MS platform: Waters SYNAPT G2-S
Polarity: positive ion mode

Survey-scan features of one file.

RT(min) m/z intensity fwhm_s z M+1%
14.03 168.923 5.1e2 23 - -
14.11 276.888 5.0e2 47 - -
14.11 238.929 2.7e2 20 - -
14.11 270.886 2.6e2 44 - -
14.11 432.776 1.6e2 28 - -
14.22 273.887 5.6e2 39 - -
14.22 392.811 3.6e2 28 - -
14.22 131.970 2.1e2 34 - -
14.30 270.909 7.8e2 62 - -
14.30 210.929 3.6e2 19 - -
14.30 327.910 1.6e2 36 - -
14.30 199.939 1.4e2 28 - -
14.36 207.111 3.6e2 28 - -
14.36 206.948 2.1e2 47 - -
14.43 216.933 3.5e2 59 - -
14.43 216.928 1.5e2 36 - -
14.43 189.935 1.2e2 44 - -
14.49 197.901 3.8e2 47 - -
14.49 129.980 2.1e2 31 - -
14.49 158.003 1.5e2 42 - -
14.49 332.096 1.5e2 36 - -
14.57 190.953 1.8e2 34 - -
14.57 165.921 1.6e2 24 - -
14.57 259.911 1.3e2 28 - -
14.62 302.076 2.2e2 23 - -
14.62 140.970 1.4e2 19 - -
14.68 429.236 1.0e2 19 - -
